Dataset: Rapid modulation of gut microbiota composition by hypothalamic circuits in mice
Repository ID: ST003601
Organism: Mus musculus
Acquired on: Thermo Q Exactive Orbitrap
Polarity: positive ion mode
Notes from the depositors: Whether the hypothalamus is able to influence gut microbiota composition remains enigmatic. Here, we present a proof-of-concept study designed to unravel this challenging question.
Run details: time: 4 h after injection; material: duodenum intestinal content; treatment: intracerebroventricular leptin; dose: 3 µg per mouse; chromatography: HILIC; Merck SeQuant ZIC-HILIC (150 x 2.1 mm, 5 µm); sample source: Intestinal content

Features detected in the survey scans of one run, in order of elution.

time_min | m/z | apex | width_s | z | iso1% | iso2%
6.16 | 300.2164 | 3.0e5 | 13 | - | - | -
6.16 | 654.3451 | 2.8e5 | 13 | - | - | -
6.16 | 302.2323 | 2.3e5 | 13 | - | - | -
6.16 | 312.2166 | 2.3e5 | 13 | - | - | -
6.16 | 440.3369 | 1.9e5 | 26 | 1 | 28 | -
6.16 | 259.0964 | 1.7e5 | 16 | - | - | -
6.16 | 288.1550 | 1.3e5 | 16 | - | - | -
6.16 | 114.1277 | 1.2e5 | 23 | - | - | -
6.16 | 258.1446 | 9.7e4 | 13 | - | - | -
6.16 | 215.1752 | 7.4e4 | 13 | - | - | -
6.16 | 400.2186 | 6.4e4 | 23 | - | - | -
6.16 | 414.3216 | 6.3e4 | 23 | - | - | -
6.16 | 444.2449 | 4.6e4 | 23 | - | - | -
6.16 | 193.1336 | 4.5e4 | 16 | - | - | -
6.16 | 168.1230 | 4.1e4 | 16 | - | - | -
6.16 | 156.0720 | 3.7e4 | 92 | - | - | -
6.22 | 450.2846 | 3.4e5 | 13 | 1 | 24 | -
6.22 | 486.2555 | 3.3e5 | 13 | - | - | -
6.22 | 249.1079 | 3.0e5 | 13 | - | - | -
6.22 | 630.3088 | 2.5e5 | 13 | - | - | -
6.22 | 370.2583 | 1.7e5 | 13 | - | - | -
6.22 | 647.3356 | 1.7e5 | 13 | - | - | -
6.22 | 574.3129 | 1.3e5 | 13 | 1 | 43 | -
6.22 | 147.9836 | 5.3e4 | 72 | - | - | -
6.22 | 89.0709 | 5.2e4 | 56 | - | - | -
6.22 | 105.9534 | 4.4e4 | 166 | - | - | -
6.22 | 251.1850 | 3.6e4 | 20 | - | - | -
6.27 | 116.1069 | 8.8e5 | 20 | - | - | -
6.27 | 761.3021 | 7.2e5 | 13 | 1 | 49 | -
6.27 | 67.0418 | 3.6e5 | 99 | - | - | -
6.27 | 298.2009 | 2.6e5 | 13 | - | - | -
6.27 | 246.1082 | 2.3e5 | 13 | - | - | -
6.27 | 250.1435 | 2.1e5 | 13 | - | - | -
6.27 | 124.0869 | 1.8e5 | 16 | - | - | -
6.27 | 383.2285 | 1.7e5 | 16 | - | - | -
6.27 | 83.0550 | 1.3e5 | 30 | - | - | -
6.27 | 430.2292 | 7.3e4 | 13 | - | - | -
6.27 | 544.3119 | 7.2e4 | 16 | - | - | -
6.27 | 143.1179 | 6.7e4 | 29 | - | - | -
6.27 | 663.3335 | 6.1e4 | 13 | - | - | -
6.27 | 141.0658 | 4.8e4 | 79 | - | - | -
6.27 | 112.0869 | 4.3e4 | 26 | - | - | -
6.27 | 192.1018 | 3.8e4 | 33 | - | - | -
6.27 | 68.0496 | 3.7e4 | 46 | - | - | -
6.27 | 214.1436 | 3.6e4 | 20 | - | - | -
6.27 | 73.0841 | 3.5e4 | 23 | - | - | -
6.27 | 199.1805 | 3.2e4 | 88 | - | - | -
6.33 | 142.0862 | 6.5e5 | 16 | - | - | -
6.33 | 248.1312 | 5.2e5 | 13 | - | - | -
6.33 | 382.2584 | 1.2e5 | 13 | - | - | -
6.33 | 414.2344 | 7.9e4 | 16 | - | - | -
6.33 | 316.2229 | 5.5e4 | 29 | - | - | -
6.33 | 222.1346 | 4.3e4 | 105 | - | - | -
6.38 | 128.1069 | 1.7e6 | 10 | 1 | 7 | -
6.38 | 130.1590 | 1.3e6 | 10 | - | - | -
6.38 | 328.3205 | 1.3e6 | 39 | 1 | 20 | -
6.38 | 166.0722 | 1.2e6 | 13 | - | - | -
6.38 | 60.0447 | 7.1e5 | 65 | - | - | -
6.38 | 213.1232 | 6.2e5 | 20 | 1 | 11 | -
6.38 | 363.1328 | 6.1e5 | 13 | - | - | -
6.38 | 172.1330 | 5.8e5 | 13 | - | - | -
6.38 | 350.2068 | 5.0e5 | 13 | - | - | -
6.38 | 83.0397 | 3.7e5 | 16 | - | - | -
6.38 | 476.3006 | 3.1e5 | 13 | - | - | -
6.38 | 200.1644 | 3.0e5 | 20 | - | - | -
6.38 | 286.2008 | 2.9e5 | 13 | - | - | -
6.38 | 310.3101 | 6.8e4 | 33 | - | - | -
6.38 | 219.0797 | 6.7e4 | 17 | - | - | -
6.38 | 92.0368 | 5.4e4 | 163 | - | - | -
6.38 | 222.1487 | 5.1e4 | 72 | - | - | -
6.38 | 97.0760 | 5.0e4 | 118 | - | - | -
6.38 | 798.5951 | 3.9e4 | 27 | - | - | -
6.43 | 218.1133 | 9.9e5 | 13 | - | - | -
6.43 | 158.1538 | 6.7e5 | 13 | - | - | -
6.43 | 774.5421 | 6.0e5 | 13 | 1 | 52 | -
6.43 | 274.2008 | 4.9e5 | 10 | - | - | -
6.43 | 201.0869 | 3.3e5 | 13 | 1 | 18 | -
6.43 | 804.5889 | 2.4e5 | 13 | 1 | 48 | -
6.43 | 511.2870 | 2.3e5 | 13 | - | - | -
6.43 | 412.2687 | 2.2e5 | 10 | - | - | -
6.43 | 462.2661 | 2.0e5 | 20 | - | - | -
6.43 | 166.0531 | 1.8e5 | 13 | - | - | -
6.43 | 356.2426 | 1.4e5 | 13 | - | - | -
6.43 | 519.2984 | 8.7e4 | 20 | - | - | -
6.43 | 125.1073 | 4.7e4 | 69 | - | - | -
6.43 | 502.2502 | 4.6e4 | 23 | - | - | -
6.49 | 224.0949 | 1.2e6 | 13 | - | - | -
6.49 | 142.1226 | 9.2e5 | 13 | - | - | -
6.49 | 156.1381 | 9.1e5 | 17 | - | - | -
6.49 | 402.2845 | 6.9e5 | 10 | - | - | -
6.49 | 282.2788 | 3.8e5 | 13 | - | - | -
6.49 | 780.5886 | 3.4e5 | 20 | 1 | 46 | -
6.49 | 471.3536 | 2.9e5 | 13 | - | - | -
6.49 | 398.2897 | 2.5e5 | 39 | - | - | -
6.49 | 298.2738 | 2.0e5 | 13 | - | - | -
6.49 | 426.2843 | 2.0e5 | 13 | - | - | -
6.49 | 330.2380 | 1.7e5 | 13 | - | - | -
6.55 | 752.5581 | 1.5e6 | 17 | 1 | 48 | -
6.55 | 790.5370 | 5.5e5 | 10 | 1 | 43 | -
6.55 | 359.1920 | 4.6e5 | 13 | - | - | -
6.55 | 157.1416 | 2.3e5 | 14 | - | - | -
6.60 | 766.5370 | 1.7e6 | 14 | 1 | 49 | -
6.60 | 260.1853 | 1.3e6 | 14 | 1 | 14 | -
6.60 | 164.0738 | 1.5e5 | 17 | - | - | -
6.60 | 806.6035 | 8.6e4 | 20 | 1 | 51 | -
6.60 | 876.5575 | 4.9e4 | 23 | - | - | -
6.60 | 808.6178 | 3.8e4 | 14 | - | - | -
6.66 | 764.5218 | 1.8e6 | 10 | 1 | 47 | -
6.66 | 85.3936 | 7.3e5 | 14 | - | - | -
6.66 | 298.1142 | 5.5e5 | 10 | - | - | -
6.66 | 782.6036 | 2.8e5 | 17 | 1 | 42 | -
6.66 | 400.2689 | 2.3e5 | 14 | 1 | 32 | -
6.66 | 316.2115 | 2.3e5 | 14 | - | - | -
6.66 | 470.3838 | 2.1e5 | 17 | 1 | 26 | -
6.66 | 754.5364 | 1.9e5 | 10 | - | - | -
6.66 | 302.3049 | 1.4e5 | 17 | - | - | -
6.66 | 542.2930 | 1.3e5 | 10 | - | - | -
6.66 | 84.0442 | 1.2e5 | 23 | - | - | -
6.66 | 783.5701 | 8.3e4 | 17 | - | - | -
6.72 | 700.5269 | 6.4e5 | 14 | - | - | -
6.72 | 217.1545 | 4.5e5 | 14 | - | - | -
6.72 | 83.0397 | 4.3e5 | 30 | - | - | -
6.72 | 728.5578 | 3.3e5 | 14 | 1 | 39 | -
6.72 | 796.5838 | 2.4e5 | 14 | 1 | 38 | -
6.72 | 280.2632 | 7.1e4 | 46 | - | - | -
6.72 | 438.3207 | 3.3e4 | 20 | - | - | -
6.77 | 358.2695 | 1.7e6 | 13 | - | - | -
6.77 | 442.3524 | 2.3e5 | 13 | - | - | -
6.77 | 144.1382 | 1.8e5 | 26 | - | - | -
6.77 | 702.5397 | 8.9e4 | 17 | - | - | -
6.83 | 498.2881 | 1.8e6 | 20 | 1 | 30 | 3
6.83 | 462.2662 | 5.6e5 | 17 | 1 | 26 | -
6.83 | 536.3254 | 5.4e5 | 20 | 1 | 23 | -
6.83 | 83.0810 | 5.2e5 | 17 | - | - | -
6.83 | 444.3683 | 4.8e5 | 13 | 1 | 29 | -
6.83 | 440.3368 | 4.3e5 | 13 | 1 | 29 | -
6.83 | 72.0808 | 4.0e5 | 27 | - | - | -
6.83 | 730.5362 | 3.3e5 | 13 | 1 | 39 | -
6.83 | 455.3222 | 2.5e5 | 13 | - | - | -
6.83 | 457.3381 | 1.8e5 | 13 | 1 | 25 | -
6.83 | 133.3296 | 1.6e5 | 20 | - | - | -
6.83 | 730.5712 | 1.2e5 | 20 | - | - | -
6.83 | 83.0675 | 1.2e5 | 101 | - | - | -
6.83 | 83.0516 | 1.1e5 | 101 | - | - | -
6.83 | 103.0946 | 1.1e5 | 118 | - | - | -
6.83 | 398.2539 | 8.1e4 | 13 | - | - | -
6.83 | 533.6516 | 6.5e4 | 17 | - | - | -
6.83 | 226.6584 | 5.0e4 | 17 | - | - | -
6.83 | 170.0923 | 4.8e4 | 73 | - | - | -
6.83 | 133.5804 | 4.6e4 | 17 | - | - | -
6.83 | 75.0553 | 3.7e4 | 23 | - | - | -
6.88 | 480.2775 | 7.9e5 | 16 | 1 | 35 | -
6.88 | 101.0709 | 1.5e5 | 46 | - | - | -
6.88 | 758.6041 | 5.5e4 | 16 | - | - | -
6.94 | 84.0573 | 1.3e6 | 33 | 1 | 5 | -
6.94 | 772.5840 | 1.2e6 | 13 | 1 | 51 | 15
6.94 | 593.3331 | 6.3e5 | 10 | 1 | 35 | -
6.94 | 531.3096 | 6.1e5 | 13 | 1 | 26 | -
6.94 | 216.1593 | 5.3e5 | 16 | - | - | -
6.94 | 388.3052 | 4.9e5 | 10 | - | - | -
6.94 | 384.2740 | 4.1e5 | 13 | - | - | -
6.94 | 386.2896 | 3.3e5 | 13 | 1 | 24 | -
6.94 | 280.1542 | 1.7e5 | 13 | - | - | -
6.94 | 158.1175 | 1.3e5 | 33 | - | - | -
6.94 | 852.5576 | 8.3e4 | 23 | 1 | 43 | -
6.94 | 150.0772 | 7.4e4 | 36 | - | - | -
6.94 | 227.1752 | 7.0e4 | 13 | - | - | -
6.94 | 83.0446 | 5.0e4 | 23 | - | - | -
6.99 | 316.2115 | 1.9e6 | 13 | - | - | -
6.99 | 372.2375 | 1.5e6 | 10 | - | - | -
6.99 | 443.3225 | 9.2e5 | 23 | - | - | -
6.99 | 392.2537 | 7.8e5 | 13 | 1 | 23 | -
6.99 | 165.1022 | 6.8e5 | 26 | - | - | -
6.99 | 74.0600 | 2.5e5 | 131 | - | - | -
6.99 | 244.1289 | 1.6e5 | 13 | - | - | -
6.99 | 174.1487 | 1.2e5 | 16 | - | - | -
6.99 | 880.5886 | 8.9e4 | 29 | - | - | -
6.99 | 81.0477 | 7.9e4 | 40 | - | - | -
6.99 | 89.0708 | 4.5e4 | 23 | - | - | -
7.04 | 100.0756 | 1.8e6 | 23 | - | - | -
7.04 | 244.1540 | 3.7e5 | 13 | - | - | -
7.04 | 358.2583 | 2.9e5 | 16 | - | - | -
7.04 | 206.0844 | 1.6e5 | 36 | 1 | 18 | -
7.04 | 154.0610 | 1.1e5 | 32 | - | - | -
7.04 | 547.3040 | 8.4e4 | 19 | - | - | -
7.04 | 460.2393 | 8.1e4 | 13 | - | - | -
7.04 | 349.1168 | 6.7e4 | 13 | - | - | -
7.04 | 83.0715 | 4.5e4 | 43 | - | - | -
7.10 | 174.1236 | 1.2e6 | 13 | 1 | 7 | -
7.10 | 83.0400 | 4.5e5 | 39 | - | - | -
7.10 | 100.1120 | 4.0e5 | 19 | - | - | -
7.10 | 360.2738 | 3.8e5 | 13 | 1 | 16 | -
7.10 | 370.2219 | 3.0e5 | 13 | - | - | -
7.10 | 591.3171 | 2.4e5 | 16 | - | - | -
7.10 | 414.2342 | 1.7e5 | 26 | - | - | -
7.10 | 359.1918 | 1.7e5 | 16 | - | - | -
7.10 | 172.1330 | 1.6e5 | 16 | - | - | -
7.10 | 84.0443 | 1.5e5 | 58 | - | - | -
7.10 | 369.3510 | 1.1e5 | 89 | - | - | -
7.10 | 135.0916 | 8.7e4 | 16 | - | - | -
